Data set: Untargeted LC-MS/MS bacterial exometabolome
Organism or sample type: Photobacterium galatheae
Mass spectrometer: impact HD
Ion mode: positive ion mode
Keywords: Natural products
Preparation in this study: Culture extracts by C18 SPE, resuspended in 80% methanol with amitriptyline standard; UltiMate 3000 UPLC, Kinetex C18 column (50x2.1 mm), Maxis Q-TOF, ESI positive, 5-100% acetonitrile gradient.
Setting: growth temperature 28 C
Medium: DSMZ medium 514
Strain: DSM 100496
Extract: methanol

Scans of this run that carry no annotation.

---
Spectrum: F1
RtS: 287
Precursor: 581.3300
mass_to_charge: [351.190, 397.199, 398.205, 422.232, 468.241, 469.243, 581.330]
abundance: [27, 94, 21, 17, 351, 89, 999]

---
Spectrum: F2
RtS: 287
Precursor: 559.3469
mass_to_charge: [86.049, 120.040, 146.060, 157.098, 185.101, 216.113, 234.126, 244.110, 259.160, 262.123, 263.127, 287.159, 347.221, 375.216, 376.219, 418.261, 446.256, 531.348]
abundance: [235, 447, 93, 113, 134, 467, 751, 249, 221, 999, 137, 190, 204, 476, 139, 205, 154, 90]

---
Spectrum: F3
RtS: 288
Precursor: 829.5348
mass_to_charge: [215.114, 245.164, 258.087, 276.099, 282.225, 284.143, 310.222, 346.223, 379.249, 389.193, 397.258, 433.259, 466.284, 520.295, 549.326, 567.336, 585.351, 680.424]
abundance: [242, 359, 441, 218, 718, 205, 999, 207, 239, 255, 360, 246, 220, 605, 364, 502, 208, 229]

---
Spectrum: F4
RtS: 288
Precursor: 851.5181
mass_to_charge: [692.424, 697.377, 738.428, 739.435, 740.438, 833.508, 851.517]
abundance: [6, 11, 66, 22, 5, 13, 999]

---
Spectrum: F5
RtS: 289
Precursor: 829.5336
mass_to_charge: [86.049, 215.113, 245.164, 258.087, 276.100, 282.224, 310.221, 311.224, 346.220, 371.182, 379.246, 389.191, 397.259, 433.260, 520.294, 549.325, 567.338, 680.426]
abundance: [287, 257, 420, 535, 229, 759, 999, 244, 222, 212, 236, 241, 316, 213, 556, 377, 534, 210]

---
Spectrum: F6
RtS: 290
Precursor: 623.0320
mass_to_charge: [289.926, 331.940, 351.949, 393.960, 413.968, 415.963, 455.981, 457.977, 475.988, 477.983, 512.270, 513.273, 540.003, 541.003, 558.014, 623.031]
abundance: [55, 88, 71, 133, 105, 119, 162, 44, 162, 304, 206, 47, 817, 67, 307, 999]

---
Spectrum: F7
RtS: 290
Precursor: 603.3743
mass_to_charge: [86.049, 120.040, 155.084, 173.097, 201.097, 219.109, 244.148, 262.161, 272.147, 275.155, 290.158, 291.160, 303.154, 403.250, 444.279, 462.290, 472.273, 490.289]
abundance: [167, 738, 128, 200, 146, 213, 560, 999, 260, 227, 920, 215, 127, 251, 135, 300, 208, 132]

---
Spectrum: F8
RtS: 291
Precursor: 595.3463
mass_to_charge: [365.208, 411.216, 412.219, 436.248, 480.244, 482.257, 483.260, 484.262, 593.334, 595.346]
abundance: [17, 67, 13, 23, 12, 283, 80, 14, 34, 999]

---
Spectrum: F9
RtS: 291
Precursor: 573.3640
mass_to_charge: [86.049, 120.041, 157.100, 185.100, 203.112, 230.131, 248.142, 258.128, 259.160, 276.141, 277.145, 287.158, 361.237, 389.234, 390.236, 432.278, 460.274, 545.368]
abundance: [166, 428, 174, 159, 97, 402, 552, 239, 195, 999, 183, 148, 115, 527, 139, 239, 184, 107]

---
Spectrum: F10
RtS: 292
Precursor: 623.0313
mass_to_charge: [331.938, 393.960, 395.956, 413.969, 415.965, 455.980, 457.977, 475.987, 477.985, 540.003, 541.004, 558.015, 623.033]
abundance: [87, 173, 36, 85, 109, 134, 37, 160, 271, 729, 76, 259, 999]

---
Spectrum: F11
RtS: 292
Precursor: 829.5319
mass_to_charge: [215.113, 245.164, 258.088, 282.224, 283.228, 284.141, 310.222, 346.220, 371.182, 379.252, 389.194, 393.265, 397.260, 520.297, 549.329, 567.337, 595.349, 680.426]
abundance: [259, 592, 392, 999, 288, 298, 881, 259, 335, 326, 342, 303, 381, 636, 270, 571, 436, 242]

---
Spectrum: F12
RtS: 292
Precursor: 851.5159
mass_to_charge: [282.228, 346.234, 460.286, 595.294, 595.345, 596.352, 617.329, 734.440, 738.427, 739.448, 740.433, 829.511, 833.498, 834.503, 847.526, 848.524, 849.527, 851.515]
abundance: [16, 15, 15, 17, 181, 87, 16, 22, 54, 27, 24, 14, 16, 14, 117, 289, 142, 999]

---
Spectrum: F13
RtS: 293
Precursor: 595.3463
mass_to_charge: [411.216, 436.250, 482.258, 483.261, 484.264, 595.346]
abundance: [33, 14, 332, 105, 15, 999]

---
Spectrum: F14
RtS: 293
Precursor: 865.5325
mass_to_charge: [595.348, 596.346, 635.308, 665.327, 709.343, 752.447, 753.449, 754.451, 795.466, 819.454, 821.498, 825.477, 826.481, 847.521, 848.514, 863.490, 865.532]
abundance: [19, 6, 11, 6, 10, 55, 22, 5, 10, 7, 11, 28, 11, 10, 7, 28, 999]

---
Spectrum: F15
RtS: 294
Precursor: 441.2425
mass_to_charge: [86.049, 286.087, 297.135, 306.137, 328.150, 343.163, 353.677, 361.690, 362.685, 364.170, 375.697, 376.195, 384.699, 385.198, 407.090, 432.233, 432.740, 441.244]
abundance: [549, 132, 123, 167, 129, 126, 124, 123, 125, 140, 351, 127, 879, 465, 147, 169, 172, 999]

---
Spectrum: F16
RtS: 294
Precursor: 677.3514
mass_to_charge: [337.093, 350.132, 354.165, 355.167, 364.150, 365.151, 366.147, 368.182, 369.188, 454.263, 455.264, 517.231, 519.213, 533.224, 595.346, 596.348, 617.327, 618.333]
abundance: [54, 195, 229, 41, 999, 174, 58, 105, 49, 584, 201, 44, 153, 110, 759, 148, 837, 300]

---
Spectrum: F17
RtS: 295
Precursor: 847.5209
mass_to_charge: [86.049, 245.165, 272.105, 282.223, 310.222, 311.226, 393.266, 411.278, 455.242, 480.303, 481.305, 534.311, 563.341, 564.344, 581.353, 734.434, 735.437, 847.521]
abundance: [11, 10, 15, 31, 28, 12, 10, 12, 10, 10, 10, 10, 11, 10, 10, 61, 20, 999]

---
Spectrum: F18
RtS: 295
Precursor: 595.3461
mass_to_charge: [411.216, 482.258, 483.260, 484.264, 593.329, 595.345]
abundance: [38, 290, 73, 14, 14, 999]

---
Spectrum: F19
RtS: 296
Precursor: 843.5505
mass_to_charge: [86.049, 245.165, 272.105, 282.225, 284.142, 310.222, 311.224, 346.221, 393.265, 411.277, 433.260, 462.287, 480.300, 534.312, 563.343, 581.353, 694.440, 734.428]
abundance: [217, 275, 356, 756, 218, 999, 212, 195, 435, 392, 279, 192, 406, 633, 349, 345, 253, 249]

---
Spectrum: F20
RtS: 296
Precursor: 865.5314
mass_to_charge: [595.344, 596.346, 635.313, 641.323, 665.320, 709.354, 752.448, 753.455, 795.477, 820.454, 821.477, 822.506, 825.475, 826.481, 839.493, 847.518, 863.509, 865.532]
abundance: [21, 8, 10, 8, 8, 10, 64, 18, 15, 9, 8, 8, 55, 16, 7, 8, 45, 999]

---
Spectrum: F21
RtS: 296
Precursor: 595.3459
mass_to_charge: [365.209, 379.224, 411.216, 436.252, 482.258, 483.261, 484.259, 595.345]
abundance: [16, 15, 53, 18, 335, 82, 14, 999]

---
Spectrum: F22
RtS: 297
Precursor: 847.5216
mass_to_charge: [187.115, 245.164, 272.107, 282.226, 283.230, 310.222, 311.226, 393.264, 411.276, 480.303, 534.314, 535.314, 563.339, 564.341, 581.352, 582.359, 734.436, 847.522]
abundance: [21, 22, 41, 47, 25, 70, 37, 20, 31, 27, 34, 30, 20, 24, 30, 22, 59, 999]

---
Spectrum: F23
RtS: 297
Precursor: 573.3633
mass_to_charge: [86.050, 120.041, 121.044, 143.082, 244.149, 245.144, 248.144, 262.159, 263.164, 272.146, 273.141, 276.142, 290.159, 291.161, 389.232, 403.251, 432.278, 460.276]
abundance: [217, 944, 138, 145, 442, 344, 231, 880, 184, 193, 242, 265, 999, 300, 164, 224, 427, 281]

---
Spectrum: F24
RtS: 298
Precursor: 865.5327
mass_to_charge: [595.343, 635.300, 665.324, 709.345, 752.445, 753.449, 754.464, 795.466, 807.475, 821.500, 825.478, 826.487, 839.490, 847.511, 862.496, 862.540, 863.514, 865.533]
abundance: [17, 14, 8, 13, 58, 18, 13, 20, 9, 15, 38, 17, 7, 10, 11, 12, 41, 999]

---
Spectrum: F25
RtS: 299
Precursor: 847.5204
mass_to_charge: [187.117, 215.113, 245.163, 272.104, 282.226, 284.241, 310.223, 312.238, 395.278, 413.292, 433.258, 482.318, 534.310, 565.354, 583.370, 696.455, 734.430, 847.521]
abundance: [23, 40, 29, 50, 25, 38, 45, 70, 29, 32, 39, 32, 64, 34, 28, 28, 52, 999]

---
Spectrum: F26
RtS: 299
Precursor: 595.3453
mass_to_charge: [118.930, 176.042, 228.956, 264.935, 267.100, 411.215, 442.253, 482.259, 483.260, 484.268, 593.331, 595.345]
abundance: [27, 26, 22, 27, 30, 47, 29, 404, 118, 40, 28, 999]

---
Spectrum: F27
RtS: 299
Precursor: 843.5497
mass_to_charge: [86.048, 215.114, 245.165, 272.106, 284.145, 284.241, 310.223, 312.237, 346.221, 385.196, 395.282, 413.292, 433.258, 482.319, 534.312, 565.357, 583.369, 696.456]
abundance: [305, 376, 373, 612, 267, 524, 271, 999, 285, 287, 330, 388, 498, 402, 928, 463, 527, 345]

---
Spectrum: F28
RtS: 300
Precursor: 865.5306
mass_to_charge: [86.050, 312.236, 433.258, 534.303, 583.380, 609.363, 711.397, 736.455, 752.442, 754.465, 755.466, 823.524, 825.484, 849.558, 861.540, 862.538, 863.523, 865.534]
abundance: [34, 47, 60, 45, 39, 77, 72, 36, 57, 292, 98, 74, 49, 70, 158, 266, 142, 999]

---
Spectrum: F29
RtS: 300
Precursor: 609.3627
mass_to_charge: [379.224, 425.233, 426.236, 450.265, 496.274, 497.277, 498.282, 609.363]
abundance: [12, 42, 12, 12, 205, 63, 12, 999]

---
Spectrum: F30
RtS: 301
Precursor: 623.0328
mass_to_charge: [289.925, 313.155, 331.939, 351.947, 393.961, 395.954, 413.967, 415.965, 455.979, 457.976, 475.990, 477.983, 478.973, 540.002, 541.004, 558.015, 559.026, 623.034]
abundance: [40, 50, 70, 64, 199, 48, 118, 100, 151, 43, 170, 342, 39, 822, 93, 322, 40, 999]

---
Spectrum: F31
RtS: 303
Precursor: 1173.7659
mass_to_charge: [185.099, 272.145, 290.158, 316.208, 385.239, 403.250, 404.253, 446.295, 456.279, 474.291, 475.295, 559.384, 560.387, 587.380, 588.383, 589.386]
abundance: [57, 76, 158, 121, 65, 403, 101, 82, 41, 810, 229, 246, 81, 999, 363, 68]

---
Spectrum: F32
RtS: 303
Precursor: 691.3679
mass_to_charge: [364.149, 365.152, 368.182, 369.185, 464.245, 468.278, 469.281, 533.232, 534.235, 609.362, 610.366, 631.345, 632.349, 633.349]
abundance: [999, 217, 308, 59, 45, 649, 178, 250, 79, 437, 154, 677, 288, 56]

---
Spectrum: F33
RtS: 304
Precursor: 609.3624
mass_to_charge: [379.225, 425.233, 426.237, 450.266, 496.274, 497.277, 498.280, 609.363]
abundance: [23, 68, 18, 21, 285, 83, 14, 999]

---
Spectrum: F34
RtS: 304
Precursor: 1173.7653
mass_to_charge: [185.099, 272.145, 290.157, 316.208, 385.238, 403.250, 404.253, 446.294, 456.279, 474.291, 475.294, 559.382, 560.387, 587.380, 588.383, 589.385, 609.363]
abundance: [56, 69, 160, 118, 58, 394, 101, 92, 47, 839, 224, 233, 83, 999, 342, 65, 52]

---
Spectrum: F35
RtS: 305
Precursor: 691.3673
mass_to_charge: [364.149, 365.152, 368.183, 369.187, 464.246, 468.277, 469.280, 533.231, 534.234, 549.486, 609.361, 610.364, 631.345, 632.348, 633.349]
abundance: [999, 209, 277, 68, 41, 669, 179, 289, 79, 54, 460, 146, 700, 278, 49]

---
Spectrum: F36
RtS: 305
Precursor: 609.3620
mass_to_charge: [379.224, 425.233, 426.237, 450.266, 496.274, 497.277, 498.281, 609.363]
abundance: [21, 60, 17, 19, 259, 77, 13, 999]

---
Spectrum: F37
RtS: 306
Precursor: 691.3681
mass_to_charge: [364.149, 365.152, 368.184, 369.187, 468.278, 469.281, 533.232, 534.235, 549.487, 609.363, 610.366, 631.344, 632.347, 633.350]
abundance: [999, 179, 283, 67, 602, 158, 241, 87, 50, 527, 157, 690, 260, 48]

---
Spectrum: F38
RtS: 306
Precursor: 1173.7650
mass_to_charge: [185.099, 272.145, 290.158, 316.208, 385.237, 403.250, 404.253, 446.294, 456.280, 474.291, 475.294, 476.299, 559.384, 560.387, 587.380, 588.382, 589.387, 609.365]
abundance: [50, 85, 187, 125, 61, 417, 103, 85, 43, 833, 250, 41, 257, 82, 999, 390, 69, 53]

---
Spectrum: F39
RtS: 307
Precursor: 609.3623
mass_to_charge: [379.225, 425.233, 426.236, 450.267, 496.274, 497.277, 498.280, 609.362]
abundance: [22, 70, 19, 22, 280, 87, 14, 999]

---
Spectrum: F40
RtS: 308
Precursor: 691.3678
mass_to_charge: [364.149, 365.152, 368.182, 369.187, 468.278, 469.279, 533.232, 534.232, 549.484, 550.487, 609.362, 610.365, 631.345, 632.347, 633.350]
abundance: [999, 198, 297, 71, 671, 193, 299, 61, 131, 51, 529, 162, 593, 236, 47]

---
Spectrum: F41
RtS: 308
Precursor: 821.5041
mass_to_charge: [419.230, 455.242, 609.364, 693.384, 708.417, 709.421, 821.505]
abundance: [8, 5, 5, 8, 22, 7, 999]

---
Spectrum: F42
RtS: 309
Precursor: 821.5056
mass_to_charge: [419.232, 455.244, 693.382, 708.418, 709.420, 777.476, 803.497, 821.505]
abundance: [5, 6, 10, 30, 10, 8, 9, 999]

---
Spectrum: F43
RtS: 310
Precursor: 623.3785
mass_to_charge: [289.925, 331.940, 351.950, 393.962, 413.970, 415.965, 439.250, 455.978, 464.283, 475.987, 477.985, 510.290, 511.291, 512.296, 540.002, 541.006, 558.015, 623.378]
abundance: [14, 22, 14, 30, 19, 28, 40, 44, 18, 37, 75, 197, 55, 14, 188, 23, 63, 999]

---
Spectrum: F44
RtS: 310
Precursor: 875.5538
mass_to_charge: [272.107, 284.141, 310.259, 311.261, 338.255, 339.260, 346.221, 439.310, 455.238, 508.333, 534.310, 592.378, 609.382, 623.376, 762.470, 763.468, 857.538, 875.554]
abundance: [14, 9, 16, 9, 27, 12, 8, 12, 11, 8, 9, 7, 9, 8, 48, 18, 11, 999]

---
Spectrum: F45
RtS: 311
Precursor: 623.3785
mass_to_charge: [331.940, 393.243, 393.961, 413.968, 415.966, 439.250, 440.253, 455.980, 464.282, 475.988, 477.983, 510.290, 511.293, 512.293, 540.003, 541.004, 558.015, 623.379]
abundance: [17, 16, 30, 17, 18, 43, 16, 24, 17, 36, 71, 216, 75, 10, 155, 21, 52, 999]

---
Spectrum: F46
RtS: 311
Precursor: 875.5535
mass_to_charge: [215.118, 272.106, 310.258, 338.257, 339.263, 421.295, 433.258, 434.261, 509.338, 534.312, 549.483, 609.388, 623.380, 762.469, 763.467, 821.501, 857.538, 875.553]
abundance: [9, 13, 14, 25, 12, 13, 11, 9, 10, 15, 12, 14, 15, 61, 23, 18, 12, 999]

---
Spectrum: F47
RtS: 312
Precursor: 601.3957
mass_to_charge: [86.049, 120.040, 157.101, 185.099, 203.113, 258.165, 259.161, 276.176, 286.162, 287.162, 304.174, 305.176, 389.271, 417.267, 418.268, 460.310, 461.311, 488.307]
abundance: [134, 493, 168, 171, 130, 453, 255, 555, 279, 163, 999, 256, 149, 524, 150, 266, 121, 235]

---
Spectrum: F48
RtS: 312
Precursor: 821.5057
mass_to_charge: [623.377, 693.380, 708.422, 709.423, 760.499, 819.496, 821.506]
abundance: [15, 10, 19, 10, 7, 6, 999]

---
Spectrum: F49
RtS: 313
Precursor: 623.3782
mass_to_charge: [331.940, 393.242, 393.959, 413.967, 415.962, 439.251, 440.252, 455.981, 464.281, 475.989, 477.983, 510.290, 511.293, 512.299, 540.003, 541.005, 558.013, 623.378]
abundance: [13, 16, 33, 24, 21, 56, 21, 31, 14, 45, 67, 241, 69, 12, 175, 19, 54, 999]

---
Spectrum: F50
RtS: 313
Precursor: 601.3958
mass_to_charge: [86.049, 120.041, 157.100, 185.099, 203.111, 258.165, 259.162, 276.177, 277.180, 286.162, 287.159, 304.175, 305.175, 389.272, 417.266, 418.267, 460.311, 488.310]
abundance: [194, 462, 128, 156, 118, 396, 324, 487, 105, 261, 172, 999, 225, 111, 442, 152, 186, 176]

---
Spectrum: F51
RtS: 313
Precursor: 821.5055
mass_to_charge: [272.111, 282.226, 311.227, 623.385, 624.384, 708.413, 709.431, 778.474, 793.513, 803.498, 821.506]
abundance: [6, 6, 5, 8, 5, 18, 11, 7, 6, 5, 999]

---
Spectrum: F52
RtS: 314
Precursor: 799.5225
mass_to_charge: [86.048, 245.164, 256.207, 272.104, 284.142, 284.205, 367.248, 454.280, 480.277, 498.288, 516.301, 537.326, 555.338, 668.423, 763.502, 764.509, 781.514, 799.530]
abundance: [321, 337, 999, 285, 400, 594, 579, 232, 435, 993, 446, 326, 218, 206, 355, 232, 322, 282]

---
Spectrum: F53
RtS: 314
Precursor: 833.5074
mass_to_charge: [228.960, 346.222, 609.370, 623.376, 624.374, 647.381, 693.376, 720.423, 721.406, 831.494, 833.507]
abundance: [25, 17, 16, 40, 19, 18, 15, 26, 20, 20, 999]

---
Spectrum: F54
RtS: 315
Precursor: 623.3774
mass_to_charge: [331.940, 351.946, 353.942, 393.959, 395.957, 413.966, 415.964, 439.250, 455.978, 457.973, 475.987, 477.983, 510.288, 511.294, 540.003, 541.006, 558.014, 623.377]
abundance: [62, 38, 25, 107, 22, 61, 91, 63, 89, 24, 100, 200, 229, 81, 524, 62, 169, 999]

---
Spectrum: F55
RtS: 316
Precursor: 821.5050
mass_to_charge: [86.047, 215.117, 245.164, 282.224, 310.225, 393.268, 433.263, 462.291, 480.280, 498.293, 516.293, 623.370, 693.376, 708.420, 790.530, 807.515, 819.521, 821.505]
abundance: [38, 41, 58, 42, 54, 36, 44, 35, 35, 78, 118, 58, 28, 28, 34, 36, 39, 999]

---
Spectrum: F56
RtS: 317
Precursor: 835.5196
mass_to_charge: [833.505, 835.521]
abundance: [773, 999]

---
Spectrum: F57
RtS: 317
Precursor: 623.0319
mass_to_charge: [455.977, 477.985, 510.291, 540.002, 558.014, 623.031]
abundance: [37, 113, 48, 338, 110, 999]

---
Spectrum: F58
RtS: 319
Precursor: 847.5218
mass_to_charge: [693.383, 694.390, 734.436, 735.441, 829.508, 847.522]
abundance: [9, 7, 16, 11, 9, 999]

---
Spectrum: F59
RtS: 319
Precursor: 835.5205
mass_to_charge: [722.434, 833.507, 835.521]
abundance: [14, 246, 999]

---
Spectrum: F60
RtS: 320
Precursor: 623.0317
mass_to_charge: [289.925, 331.941, 351.947, 393.959, 413.968, 415.964, 455.979, 457.977, 475.988, 477.983, 540.002, 541.005, 558.016, 623.031]
abundance: [43, 69, 59, 140, 139, 150, 141, 50, 186, 313, 838, 112, 304, 999]

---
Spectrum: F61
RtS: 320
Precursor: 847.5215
mass_to_charge: [693.379, 734.434, 735.435, 829.511, 847.522]
abundance: [7, 17, 5, 5, 999]

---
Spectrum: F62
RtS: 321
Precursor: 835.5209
mass_to_charge: [432.240, 833.505, 835.522]
abundance: [16, 317, 999]

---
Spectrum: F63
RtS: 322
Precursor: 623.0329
mass_to_charge: [289.928, 331.942, 351.946, 353.945, 393.960, 413.969, 415.965, 455.982, 457.976, 475.989, 477.983, 540.004, 541.010, 558.014, 623.032]
abundance: [64, 55, 46, 42, 129, 53, 93, 106, 38, 142, 304, 695, 55, 264, 999]

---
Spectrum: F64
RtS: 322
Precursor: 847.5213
mass_to_charge: [432.237, 432.737, 455.239, 693.382, 734.435, 735.437, 847.521]
abundance: [11, 6, 5, 6, 18, 7, 999]

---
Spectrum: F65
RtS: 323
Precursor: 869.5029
mass_to_charge: [641.327, 795.465, 796.469, 797.469, 825.476, 826.479]
abundance: [145, 999, 410, 124, 333, 146]

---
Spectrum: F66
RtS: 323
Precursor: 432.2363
mass_to_charge: [86.049, 299.120, 312.108, 319.145, 334.158, 334.660, 355.163, 355.671, 366.687, 367.190, 369.162, 369.665, 375.692, 376.192, 409.132, 417.229, 423.233, 432.237]
abundance: [235, 65, 43, 45, 154, 43, 164, 65, 84, 55, 166, 69, 213, 84, 70, 52, 89, 999]

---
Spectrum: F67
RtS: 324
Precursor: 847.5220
mass_to_charge: [432.237, 455.242, 693.383, 734.434, 735.439, 829.508, 847.522]
abundance: [5, 7, 7, 19, 8, 6, 999]

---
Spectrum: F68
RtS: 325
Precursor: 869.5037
mass_to_charge: [588.375, 641.326, 642.326, 795.464, 796.468, 797.470, 807.460, 825.475, 826.480, 827.491]
abundance: [40, 129, 57, 999, 463, 114, 40, 328, 178, 54]

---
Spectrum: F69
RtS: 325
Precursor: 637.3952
mass_to_charge: [186.964, 225.096, 228.963, 298.122, 337.094, 341.186, 398.153, 407.258, 453.261, 454.262, 478.294, 509.260, 511.248, 524.307, 525.306, 536.503, 556.348, 637.393]
abundance: [12, 12, 26, 10, 16, 10, 9, 17, 43, 15, 17, 12, 16, 200, 45, 10, 11, 999]

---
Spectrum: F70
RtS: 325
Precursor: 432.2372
mass_to_charge: [86.049, 104.950, 186.966, 268.978, 299.117, 319.146, 334.160, 355.162, 360.157, 360.684, 366.686, 369.163, 369.660, 375.689, 376.186, 423.226, 423.729, 432.238]
abundance: [398, 324, 488, 217, 156, 161, 180, 132, 90, 100, 197, 235, 139, 446, 150, 126, 119, 999]

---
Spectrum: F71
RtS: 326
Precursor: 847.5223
mass_to_charge: [455.244, 693.382, 734.434, 735.438, 803.496, 829.511, 847.522]
abundance: [7, 7, 18, 8, 5, 5, 999]

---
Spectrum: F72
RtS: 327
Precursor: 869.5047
mass_to_charge: [388.146, 641.326, 642.331, 795.465, 796.470, 797.477, 798.478, 825.476, 826.478, 827.488]
abundance: [42, 240, 65, 999, 480, 216, 57, 363, 174, 102]

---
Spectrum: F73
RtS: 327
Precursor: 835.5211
mass_to_charge: [215.112, 228.959, 245.166, 284.144, 296.246, 385.197, 407.275, 424.750, 441.230, 462.267, 494.310, 498.286, 516.302, 519.254, 803.560, 832.551, 833.500, 835.520]
abundance: [31, 29, 21, 20, 24, 28, 21, 37, 20, 25, 21, 57, 31, 33, 27, 23, 58, 999]

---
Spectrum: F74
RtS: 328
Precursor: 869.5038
mass_to_charge: [641.325, 642.333, 795.465, 796.468, 797.480, 798.485, 799.491, 825.478, 826.481, 827.493, 828.497]
abundance: [186, 51, 536, 199, 999, 349, 84, 173, 98, 353, 150]
